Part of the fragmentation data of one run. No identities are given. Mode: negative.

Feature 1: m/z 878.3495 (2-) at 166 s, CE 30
372.1534/91, 542.2245/157, 582.2164/191, 612.2298/156, 710.2756/319, 711.2762/92, 728.2861/1000, 729.2883/251, 740.2876/88, 758.2949/164, 822.3397/502, 822.8387/335, 837.3461/94, 837.8476/126, 845.3433/86, 845.8301/105, 854.3378/870, 854.8383/723, 860.3395/95, 869.3447/251, 869.8451/175, 900.3951/87, 916.3928/503, 917.3952/208, 965.3638/91, 980.3903/925, 981.3953/279, 997.4138/133

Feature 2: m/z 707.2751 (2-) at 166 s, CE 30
172.6830/60, 226.9440/177, 370.6487/67, 372.1501/96, 486.4824/61, 491.1550/85, 556.2352/107, 566.1848/689, 567.1898/132, 578.2199/71, 596.2290/139, 610.2181/60, 654.2427/355, 654.7486/201, 724.2918/262, 742.3002/1000, 743.3019/278, 1016.6282/70

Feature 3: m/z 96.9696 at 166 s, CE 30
78.9590/892, 96.9696/1000

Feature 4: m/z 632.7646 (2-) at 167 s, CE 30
144.0781/34, 170.0573/129, 223.1204/35, 224.1045/57, 239.1157/44, 241.1321/153, 257.1251/218, 258.1070/160, 278.0810/65, 336.1301/35, 354.1406/86, 369.1890/840, 370.1912/101, 390.1413/91, 408.1546/68, 434.1322/44, 466.2045/107, 512.2930/63, 523.1796/1000, 523.2834/45, 524.1838/156, 538.2568/38, 706.3245/57, 781.3094/46

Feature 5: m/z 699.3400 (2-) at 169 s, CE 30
185.0569/49, 242.0779/38, 267.1456/112, 268.0568/79, 268.1498/29, 284.1375/43, 285.1569/136, 341.1563/171, 356.1950/44, 357.1781/99, 414.1988/47, 537.6957/79, 538.2037/43, 555.7815/41, 582.2906/52, 584.2972/25, 612.3146/27, 624.3177/30, 655.2746/68, 677.3195/72, 677.8265/37, 681.3346/159, 682.3173/56, 699.3432/1000, 807.3394/66, 808.3394/26, 1076.4015/87, 1077.4058/49

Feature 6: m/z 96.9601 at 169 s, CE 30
78.9590/397, 96.9602/1000

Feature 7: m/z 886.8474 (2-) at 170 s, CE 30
542.2201/96, 582.2130/134, 710.2750/178, 711.2781/67, 728.2850/654, 729.2889/199, 758.2977/120, 841.3231/64, 853.3322/79, 853.8278/75, 854.3250/65, 862.3365/702, 862.8370/613, 863.3339/278, 868.3461/67, 869.3536/119, 871.3430/80, 871.8453/97, 872.3454/88, 877.3394/195, 877.8502/142, 878.3400/106, 916.3977/107, 996.3842/1000, 997.3912/469, 998.3935/134, 1013.4062/106, 1014.4034/99

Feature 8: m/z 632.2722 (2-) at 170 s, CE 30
226.9593/37, 241.1297/35, 267.1456/38, 299.1374/59, 324.1667/47, 329.1460/60, 352.1992/45, 369.1886/98, 386.1665/42, 397.1615/37, 416.1968/87, 427.1686/41, 481.2408/63, 511.2377/38, 523.1780/126, 526.2228/58, 538.2607/282, 541.2522/113, 544.2731/34, 545.2411/80, 550.2635/37, 568.2729/648, 570.2693/52, 587.2393/49, 602.2599/275, 614.2604/82, 617.2498/142, 632.2709/1000

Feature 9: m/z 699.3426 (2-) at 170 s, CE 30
185.0569/35, 223.1201/20, 230.1255/19, 266.1259/17, 267.1465/15, 280.1418/16, 284.1368/38, 285.1559/17, 300.1550/10, 324.1305/14, 341.1571/218, 356.1944/50, 357.1782/100, 398.1812/13, 414.1995/54, 513.2796/20, 525.2325/12, 529.2360/39, 552.2907/13, 582.2906/53, 624.3130/25, 637.3400/9, 655.2592/9, 657.3279/24, 664.3047/9, 681.3329/125, 682.3220/41, 699.3428/1000

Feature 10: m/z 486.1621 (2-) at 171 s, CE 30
120.1170/95, 122.6872/91, 127.0514/231, 128.0353/1000, 145.0620/469, 161.1661/97, 197.0570/233, 238.0828/549, 256.0943/264, 274.1204/130, 366.1406/115, 367.1231/178, 384.1510/782, 385.1542/103, 398.1678/300, 452.1805/297, 454.1595/143, 507.2227/131, 513.1950/400, 556.0112/94, 600.2260/197, 717.2823/122, 845.3418/152, 863.3457/453, 875.3516/426, 876.3600/138, 893.3648/804, 894.3611/317

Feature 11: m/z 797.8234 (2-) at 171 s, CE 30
258.1099/35, 310.1064/45, 337.1147/85, 368.1582/71, 452.1420/1000, 453.1443/132, 464.1415/64, 482.1527/170, 532.2324/33, 550.2294/41, 567.2650/135, 699.3433/39, 753.3342/38, 758.8081/250, 759.3068/118, 765.2994/31, 773.8121/237, 774.3133/178, 779.3381/41, 788.8173/55, 789.3160/43, 1048.4404/34, 1065.4708/651, 1066.4713/264, 1077.4686/37, 1095.4821/330, 1096.4805/132, 1101.4613/33

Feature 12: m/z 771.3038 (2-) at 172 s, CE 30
315.1318/83, 485.2004/79, 500.2110/92, 556.2372/130, 596.2325/197, 597.2343/54, 614.2515/75, 625.2404/115, 625.7416/54, 694.2437/1000, 695.2474/220, 709.2621/84, 709.7682/61, 711.2718/82, 712.2609/54, 718.2725/779, 718.7741/424, 724.2913/257, 725.2936/73, 727.2811/89, 738.2709/281, 739.2719/71, 740.2867/251, 740.7867/171, 742.3010/850, 743.3044/209, 749.2846/50, 771.2966/82

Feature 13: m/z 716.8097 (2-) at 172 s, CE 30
168.0786/31, 186.0885/316, 198.1245/34, 242.1160/40, 296.1372/47, 314.1469/512, 394.6669/43, 509.2368/54, 529.2168/130, 529.7206/41, 541.7155/48, 542.2183/41, 550.2263/1000, 550.7280/422, 559.2271/69, 679.3054/86, 707.8024/88, 708.3046/49, 716.8127/95, 790.3416/57, 982.4374/67, 1026.4304/41, 1057.4565/37, 1059.4259/42, 1084.4207/49, 1101.4608/512, 1102.4640/222

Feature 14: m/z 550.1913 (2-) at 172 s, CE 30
127.0514/150, 128.0351/322, 145.0621/258, 226.9493/71, 238.0834/377, 256.0949/138, 366.1425/121, 384.1534/125, 494.2022/103, 501.2062/74, 512.2106/1000, 513.2094/183, 530.2250/84, 618.2481/67, 623.2463/116, 641.2523/345, 710.2728/67, 728.2957/164, 729.2876/81, 973.4037/146, 974.4036/74, 985.3942/83, 991.4182/402, 992.4127/159, 1003.4039/314, 1004.4027/113, 1021.4243/788, 1022.4236/329

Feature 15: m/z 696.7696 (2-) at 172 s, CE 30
153.0307/110, 250.0469/226, 256.0948/77, 265.1323/47, 268.0569/67, 283.1410/191, 393.1894/122, 394.1846/66, 411.1992/579, 412.1886/388, 497.2465/45, 510.1918/43, 523.1872/59, 567.2566/60, 578.2896/51, 581.2396/44, 597.2603/53, 622.2872/84, 651.2653/41, 652.2902/55, 662.2493/46, 677.2535/1000, 678.2603/413, 679.2900/124, 680.2653/81, 694.2803/59, 695.2689/77, 748.2925/85

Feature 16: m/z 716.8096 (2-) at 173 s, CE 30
186.0883/364, 187.0918/54, 242.1154/58, 296.1377/48, 314.1470/500, 315.1502/150, 509.2363/51, 529.2192/59, 529.7167/154, 530.2197/56, 542.2115/70, 550.2268/365, 550.7286/1000, 551.2283/312, 551.7337/101, 559.7352/76, 619.2393/86, 679.3053/67, 680.3093/51, 708.3047/87, 708.8060/48, 718.3104/56, 791.3359/51, 983.4346/53, 1027.4243/48, 1101.4620/175, 1102.4652/493, 1103.4652/218

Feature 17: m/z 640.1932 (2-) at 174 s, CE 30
173.0932/124, 224.0682/121, 355.1625/669, 458.1531/120, 545.1852/139, 606.2870/178, 622.2740/143, 954.3846/140, 998.3967/163, 999.4041/141, 1012.3935/117, 1023.4121/143, 1024.3956/118, 1029.4081/134, 1041.4221/303, 1042.4152/266, 1059.4252/581, 1060.4303/267, 1068.4170/118, 1073.4309/137, 1085.4397/390, 1086.4349/332, 1103.4539/1000, 1104.4512/619, 1105.4547/136, 1183.4036/147, 1201.4250/375, 1202.4301/221

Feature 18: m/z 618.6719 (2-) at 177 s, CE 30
225.0519/702, 353.1494/100, 541.1889/110, 600.2565/134, 754.3079/159, 772.3115/110, 780.3193/102, 781.3003/147, 798.3261/357, 799.3133/202, 816.3343/280, 896.3176/229, 897.3134/170, 914.3362/269, 998.3691/245, 1012.3246/293, 1016.3833/106, 1024.3853/214, 1025.3672/273, 1042.3984/1000, 1043.3890/549, 1044.3870/101, 1060.4075/789, 1061.4160/317, 1140.3672/286, 1141.3673/222, 1158.3837/536, 1159.3711/264

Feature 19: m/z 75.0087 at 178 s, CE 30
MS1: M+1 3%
47.0138/7, 72.9931/19, 75.0087/1000

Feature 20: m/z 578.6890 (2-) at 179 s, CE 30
126.0199/227, 127.0511/86, 128.0352/1000, 145.0620/133, 146.0464/203, 207.0757/61, 225.0518/622, 271.1055/76, 368.1308/82, 404.1914/70, 432.1866/185, 450.1979/646, 513.1898/65, 535.2562/122, 755.2906/69, 781.2997/115, 786.3335/62, 798.3328/191, 799.3144/127, 816.3397/375, 817.3358/129, 834.3456/103, 914.3250/124, 1042.3962/91, 1043.3765/74, 1060.4084/190, 1061.4137/92, 1078.4236/67

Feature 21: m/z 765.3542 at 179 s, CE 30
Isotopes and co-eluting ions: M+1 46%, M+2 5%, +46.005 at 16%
85.0408/39, 128.0355/31, 170.0936/32, 224.1044/38, 242.1144/69, 299.1365/107, 368.1576/35, 395.1454/118, 395.2063/65, 435.1986/73, 453.2109/209, 465.2113/45, 483.2229/142, 509.2486/51, 510.2324/77, 540.2419/31, 581.2706/36, 660.3079/44, 690.3229/86, 721.3302/84, 735.3436/1000, 736.3415/59, 747.3416/161, 765.3529/860

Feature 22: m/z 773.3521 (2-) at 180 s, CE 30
185.0936/113, 201.1360/207, 410.2063/117, 521.7335/96, 522.2383/59, 550.2435/206, 550.7477/150, 563.2342/153, 563.7360/66, 585.7633/302, 586.2658/178, 605.7634/72, 606.2615/48, 653.2975/43, 654.2749/55, 654.7724/41, 663.2746/1000, 663.7743/560, 664.2667/85, 764.3465/403, 764.8470/308, 765.3433/44, 773.3486/46, 959.4229/61, 1061.5240/68, 1087.4807/47, 1327.5773/78, 1328.5538/52

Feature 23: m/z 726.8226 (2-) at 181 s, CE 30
154.0148/58, 187.0728/122, 243.1104/83, 453.2237/75, 460.7180/66, 468.2123/98, 525.2354/91, 539.2476/315, 540.2568/68, 560.7554/471, 561.2573/265, 589.2670/179, 589.7701/85, 611.7774/174, 612.2783/100, 654.7955/143, 655.2941/63, 690.8099/60, 702.8117/123, 703.3075/147, 709.3126/63, 711.8172/1000, 712.3187/611, 712.8167/76, 866.3796/78, 1051.4867/73, 1122.5203/134, 1123.5253/77

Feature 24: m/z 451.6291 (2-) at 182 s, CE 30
96.9696/1000, 116.0718/191, 128.0354/256, 214.0544/52, 226.9376/42, 227.1046/150, 232.1099/38, 322.1033/34, 371.1572/48, 421.1746/30, 681.2387/53, 707.2552/37, 725.2673/93, 726.2528/31, 727.2297/31, 742.2882/41, 745.2387/44, 771.2436/31, 789.2631/86, 790.2640/34, 806.2860/54, 807.2838/36

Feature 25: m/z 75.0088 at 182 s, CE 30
47.0139/7, 72.9931/15, 75.0088/1000

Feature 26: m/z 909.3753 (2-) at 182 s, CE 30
264.1000/60, 270.1574/59, 323.1364/284, 622.2444/58, 627.2664/72, 682.7817/92, 683.2831/56, 733.2802/87, 856.3688/84, 862.3693/103, 862.8721/89, 868.3717/86, 868.8679/88, 877.3772/615, 877.8752/509, 878.3661/80, 888.3620/76, 888.8685/69, 894.3706/123, 894.8691/85, 900.3706/116, 900.8698/128, 901.8620/122, 902.3607/105, 909.3691/1000, 1191.5352/89, 1255.5419/127, 1256.5480/84

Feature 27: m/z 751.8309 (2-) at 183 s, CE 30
170.0576/82, 201.0996/117, 239.1168/87, 242.1155/37, 257.1254/477, 258.1287/53, 271.1407/40, 335.1342/39, 367.1741/56, 385.1844/704, 386.1866/78, 396.1888/65, 527.7188/54, 536.7204/64, 610.2985/90, 623.2782/44, 654.3133/138, 660.2639/41, 708.3006/48, 722.3468/90, 729.8198/107, 730.3188/52, 734.3157/81, 1056.4419/1000, 1057.4413/468, 1074.4441/48, 1100.4628/171, 1101.4630/63

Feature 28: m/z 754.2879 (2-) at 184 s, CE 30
167.0471/305, 261.0916/233, 264.0995/480, 323.1375/771, 506.2262/945, 524.2328/265, 527.6914/314, 552.7303/164, 621.7371/258, 622.2477/270, 646.2540/219, 670.2608/171, 685.2890/688, 685.7894/360, 699.2845/130, 700.2923/496, 700.8007/367, 710.3115/242, 733.2844/230, 736.3760/615, 737.3516/163, 745.7920/142, 746.7776/323, 747.2800/129, 754.2780/1000, 945.3621/297, 948.4063/141, 1056.3895/196

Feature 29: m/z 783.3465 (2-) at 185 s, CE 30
243.1111/72, 258.1129/63, 541.2595/145, 581.7603/155, 582.2570/86, 610.2714/62, 617.2789/526, 617.7803/287, 645.7925/213, 646.2912/109, 652.2950/65, 668.2999/237, 668.7955/98, 711.3188/130, 711.8213/73, 723.8164/58, 747.3319/99, 759.3388/81, 759.8265/85, 760.3306/49, 765.3516/56, 768.3417/1000, 768.8418/668, 769.3453/80, 866.3735/49, 1164.5210/65, 1235.5614/113, 1236.5577/65

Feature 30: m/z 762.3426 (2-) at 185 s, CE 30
243.1098/95, 258.1104/61, 453.2218/73, 496.2330/58, 539.2469/145, 560.7566/89, 589.2657/56, 596.2745/547, 596.7751/259, 610.2842/364, 611.2888/73, 617.2708/94, 624.7849/189, 625.2858/96, 647.2955/192, 647.7949/100, 690.3138/173, 690.8162/74, 726.3281/87, 732.2955/215, 738.3307/147, 738.8279/166, 747.3362/1000, 747.8365/647, 748.3310/57, 866.3786/94, 1193.5563/137, 1194.5574/65

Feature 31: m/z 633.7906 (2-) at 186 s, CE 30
242.1145/204, 258.1090/306, 382.1845/133, 398.6812/133, 453.2257/135, 499.2543/155, 510.2427/231, 524.7462/197, 533.7529/268, 539.2483/346, 552.2491/129, 560.7558/661, 561.2565/213, 590.2846/172, 596.2761/422, 596.7801/178, 603.7772/144, 610.2850/891, 611.2882/187, 615.2631/213, 616.2670/271, 624.7853/995, 625.2860/692, 633.7904/1000, 639.2875/169, 667.3103/172, 798.3649/222, 1068.5040/146

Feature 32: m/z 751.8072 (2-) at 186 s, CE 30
167.0464/92, 185.0936/67, 264.0993/171, 323.1358/322, 447.6839/80, 503.1995/175, 503.7013/82, 597.2493/236, 597.7394/73, 619.2526/64, 622.2482/69, 645.7623/142, 646.2648/77, 708.2967/92, 720.7863/98, 721.2885/69, 729.7937/1000, 730.2948/686, 730.7882/66, 733.2730/70, 742.8048/63, 751.8075/462, 896.3756/231, 897.3816/70, 940.3995/115, 1007.4072/173, 1008.4075/75, 1051.4275/79

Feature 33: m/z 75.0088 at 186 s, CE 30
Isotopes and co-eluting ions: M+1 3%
47.0139/8, 72.9932/16, 75.0088/1000

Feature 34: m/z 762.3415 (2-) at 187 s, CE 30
243.1095/79, 258.1110/56, 453.2204/50, 539.2485/109, 540.2472/61, 561.2548/92, 596.2759/158, 596.7754/406, 597.2770/145, 610.2840/245, 611.2878/148, 625.2854/123, 625.7941/57, 647.2982/57, 647.7979/154, 648.2926/88, 690.8167/136, 691.3139/55, 726.8223/65, 738.8328/152, 739.3304/88, 739.8317/50, 747.3426/122, 747.8373/1000, 748.3372/396, 748.8384/111, 1193.5543/51, 1194.5557/77

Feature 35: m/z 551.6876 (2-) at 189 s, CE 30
116.0713/187, 128.0354/529, 172.1091/1000, 216.1349/131, 227.1032/248, 270.1452/101, 371.1571/88, 398.2028/154, 477.2086/138, 478.1941/114, 544.2206/106, 663.2367/94, 681.2363/105, 707.2589/187, 716.2505/92, 725.2599/278, 727.2245/128, 771.2463/261, 789.2608/352, 869.2233/88, 924.3855/111, 942.4092/284, 943.4050/125, 962.3844/102, 988.3819/97, 1006.4005/321, 1007.4001/156, 1024.4158/104

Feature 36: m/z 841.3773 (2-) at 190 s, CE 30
227.1154/85, 242.1147/61, 243.1101/46, 252.1355/111, 300.1325/36, 397.1841/221, 398.1861/35, 439.2321/34, 492.2099/119, 496.2536/118, 509.2351/79, 519.2562/38, 536.2856/59, 650.3267/516, 651.3311/133, 680.3364/49, 793.3423/36, 811.3675/45, 823.3550/93, 826.3718/69, 826.8741/75, 841.3762/367, 865.3901/53, 958.4242/54, 984.4062/1000, 985.4100/383, 1002.4214/94, 1003.4133/43

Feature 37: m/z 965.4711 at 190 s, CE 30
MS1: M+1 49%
185.0938/12, 257.1254/8, 314.1472/6, 355.1622/36, 385.1838/25, 426.2004/12, 483.2207/38, 498.2705/13, 538.2633/8, 540.2777/6, 596.3065/14, 632.3022/5, 667.3410/39, 668.3378/46, 724.3612/10, 739.3758/8, 797.3771/6, 837.4111/29, 876.4207/12, 947.4520/8, 965.4697/1000

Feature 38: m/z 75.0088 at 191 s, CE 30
47.0138/6, 72.9931/16, 75.0087/1000

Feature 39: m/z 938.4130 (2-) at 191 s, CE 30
467.1898/126, 497.1998/215, 508.2532/321, 538.2616/335, 595.2472/324, 625.2592/840, 626.2613/242, 682.2802/217, 775.3740/226, 805.3831/178, 813.3423/173, 834.4103/131, 892.9015/222, 893.3979/258, 893.8874/143, 899.3948/127, 907.9024/597, 908.4006/760, 908.8987/435, 913.9102/133, 914.3989/248, 914.8998/191, 920.4141/160, 922.9088/546, 923.4051/1000, 923.9037/669, 1091.4995/127, 1307.5460/127

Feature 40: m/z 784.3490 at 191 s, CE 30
96.9696/1000, 114.0198/44, 158.9256/35, 162.9800/43, 180.9908/644, 195.0064/105, 211.0013/52, 239.1146/32, 241.0735/56, 255.0890/60, 257.1256/70, 258.1092/54, 272.9575/70, 346.0556/863, 347.0589/54, 375.1671/50, 393.1776/92, 408.0115/203, 419.0758/35, 419.1563/34, 435.1890/35, 437.0868/512, 438.0891/59, 508.2050/546, 509.2094/30, 517.0534/117, 766.3375/130, 784.3530/44

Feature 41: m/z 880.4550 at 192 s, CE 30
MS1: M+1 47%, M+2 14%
169.0984/7, 185.0931/8, 242.1151/8, 257.1256/8, 297.1573/21, 341.1830/6, 356.1933/12, 412.2206/39, 469.2420/18, 484.2523/18, 555.2889/12, 582.2893/168, 583.2919/10, 639.3475/6, 693.3204/11, 710.3484/20, 791.4019/8, 862.4407/9, 863.4285/13, 880.4529/1000

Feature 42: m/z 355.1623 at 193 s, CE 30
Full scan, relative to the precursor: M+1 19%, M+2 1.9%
88.0403/30, 96.0092/47, 110.0247/47, 114.0197/166, 116.0717/185, 127.0513/564, 128.0356/50, 129.1034/38, 131.0463/118, 145.0623/28, 155.0826/88, 169.0978/23, 173.0932/161, 181.0617/50, 183.1141/76, 185.0930/126, 194.0934/54, 198.0889/43, 200.1401/44, 210.1245/56, 212.1044/34, 222.1247/149, 227.1405/30, 238.0842/49, 240.1355/338, 254.1505/49, 311.1721/185, 355.1599/1000

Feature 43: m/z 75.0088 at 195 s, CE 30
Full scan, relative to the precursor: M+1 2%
47.0139/6, 72.9931/16, 75.0087/1000

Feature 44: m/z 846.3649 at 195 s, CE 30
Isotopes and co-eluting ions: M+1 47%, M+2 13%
186.0884/62, 213.1245/86, 300.1313/209, 341.1827/61, 406.1730/149, 421.1725/1000, 422.1755/40, 439.1832/49, 456.2094/30, 802.3743/43, 828.3532/318, 846.3712/181

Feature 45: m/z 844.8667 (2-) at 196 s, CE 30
153.0671/443, 185.0575/417, 242.0777/822, 272.0894/614, 420.1885/394, 421.1770/385, 468.7090/264, 483.7135/326, 484.2173/316, 566.2951/379, 657.2946/313, 683.3779/224, 695.3393/295, 721.2973/1000, 722.3058/245, 755.3906/343, 798.3671/291, 812.8658/528, 813.3748/478, 826.3763/369, 827.3765/316, 828.3521/235, 829.8651/438, 830.3711/232, 844.8674/770, 846.3689/376, 968.4229/795, 969.4413/310

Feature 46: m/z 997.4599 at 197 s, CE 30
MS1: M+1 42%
438.2355/324, 495.2567/49, 788.3583/322, 800.3578/84, 818.3685/1000, 819.3711/67, 949.4382/47, 979.4490/139

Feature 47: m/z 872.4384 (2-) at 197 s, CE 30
169.0982/228, 201.1356/371, 248.1041/173, 266.1145/876, 267.1192/65, 440.2261/260, 468.2576/117, 591.7815/894, 592.2825/428, 599.2867/383, 599.7877/188, 619.7937/273, 620.2953/167, 627.2994/65, 725.3425/442, 725.8439/301, 753.3566/158, 753.8560/92, 835.4189/571, 835.9205/458, 863.4328/197, 863.9323/197, 1104.5797/79, 1184.5704/1000, 1185.5709/472, 1240.5964/471, 1241.5968/243, 1451.6982/88

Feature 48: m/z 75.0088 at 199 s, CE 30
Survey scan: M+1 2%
72.9930/14, 75.0087/1000

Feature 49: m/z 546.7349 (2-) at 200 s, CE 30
126.0192/112, 127.0513/387, 128.0355/400, 195.0773/164, 224.0683/227, 227.1401/402, 237.0999/129, 238.0835/1000, 255.1097/319, 348.1315/229, 354.1551/324, 354.6561/115, 355.1984/102, 384.1513/103, 418.1832/497, 418.6850/169, 466.2307/423, 482.2126/197, 484.2434/138, 517.2391/114, 538.2241/120, 546.7348/128, 595.2723/118, 612.2951/104, 692.2905/701, 709.3167/461, 710.3179/156, 837.3771/165

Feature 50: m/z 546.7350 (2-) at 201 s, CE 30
126.0195/113, 127.0513/320, 128.0354/350, 130.0873/100, 195.0774/200, 224.0678/198, 227.1402/406, 237.1001/100, 238.0833/1000, 255.1104/318, 348.1314/224, 354.1546/291, 354.6548/104, 384.1512/116, 418.1838/323, 418.6836/192, 466.2311/362, 482.2150/138, 482.7157/105, 484.2420/109, 517.2411/146, 595.2722/103, 612.3024/108, 692.2902/660, 693.2918/190, 709.3184/345, 710.3156/163, 837.3713/106

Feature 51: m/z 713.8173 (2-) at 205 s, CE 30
238.0835/67, 258.1093/142, 333.1205/378, 351.1309/833, 352.1340/92, 393.1795/64, 408.1900/62, 467.2258/51, 490.2128/86, 525.7308/49, 528.2449/350, 528.7458/170, 540.2244/68, 563.7623/85, 564.2629/50, 575.2466/135, 592.2729/58, 625.2883/56, 632.2690/154, 632.7701/105, 669.3116/54, 672.2644/99, 695.3411/75, 913.4072/1000, 914.4100/351, 1065.4600/55, 1265.5447/557, 1266.5480/290

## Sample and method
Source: Lacticaseibacillus casei
MS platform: Thermo Orbitrap Exploris 120
Preparation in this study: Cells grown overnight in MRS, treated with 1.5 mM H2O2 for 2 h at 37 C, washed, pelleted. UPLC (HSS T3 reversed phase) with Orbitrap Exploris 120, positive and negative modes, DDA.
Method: negative ion mode, reversed phase
Genotype: wild type
Treatment: hydrogen peroxide oxidative stress
Material: bacterial cells
Dose: 1.5 mM
Medium: MRS
Time: 2 hours
Data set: Study on the metabolic pathways of evolutionary Lacticaseibacillus casei and wild-type Lacticaseibacillus casei under oxidative stress
